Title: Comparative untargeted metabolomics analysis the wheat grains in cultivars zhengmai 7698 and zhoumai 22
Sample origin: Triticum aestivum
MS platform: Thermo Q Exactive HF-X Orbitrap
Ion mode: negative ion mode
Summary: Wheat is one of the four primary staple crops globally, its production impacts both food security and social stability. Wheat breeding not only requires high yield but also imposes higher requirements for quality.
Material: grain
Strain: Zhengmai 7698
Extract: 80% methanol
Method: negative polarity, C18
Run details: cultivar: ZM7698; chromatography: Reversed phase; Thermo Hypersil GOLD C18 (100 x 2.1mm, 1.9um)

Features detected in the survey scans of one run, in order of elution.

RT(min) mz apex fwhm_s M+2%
6.38 209.118 1.6e6 5 -
6.38 115.920 1.5e6 11 -
6.39 373.163 4.8e6 4 -
6.39 461.006 3.0e6 61 -
6.39 537.018 2.9e6 38 -
6.39 427.002 2.9e6 59 -
6.39 499.021 2.8e6 44 -
6.39 495.008 2.6e6 48 -
6.39 485.005 2.4e6 62 -
6.39 235.134 2.3e6 7 -
6.39 475.002 2.0e6 62 -
6.39 289.181 1.9e6 5 -
6.39 443.167 1.8e6 3 -
6.39 543.009 1.7e6 42 -
6.39 423.287 1.5e6 2 -
6.39 549.037 1.4e6 28 -
6.39 524.999 1.4e6 35 -
6.40 473.005 4.0e6 49 -
6.40 408.992 3.5e6 55 -
6.40 449.024 3.4e6 46 -
6.40 467.014 3.2e6 45 -
6.40 543.318 3.1e6 5 -
6.40 430.996 2.9e6 55 -
6.40 425.005 2.8e6 62 -
6.40 324.218 2.8e6 4 -
6.40 547.022 2.7e6 43 -
6.40 439.020 2.6e6 56 -
6.40 285.207 2.5e6 5 -
6.40 517.011 2.3e6 54 -
6.40 468.993 2.2e6 61 -
6.40 531.009 2.1e6 46 -
6.40 442.996 2.1e6 62 -
6.40 493.240 2.0e6 12 -
6.40 565.051 2.0e6 29 -
6.40 490.996 1.9e6 58 -
6.40 383.032 1.6e6 34 -
6.40 611.036 1.6e6 31 -
6.40 390.983 1.4e6 26 -
6.40 329.174 1.4e6 2 -
6.40 393.035 1.3e6 13 -
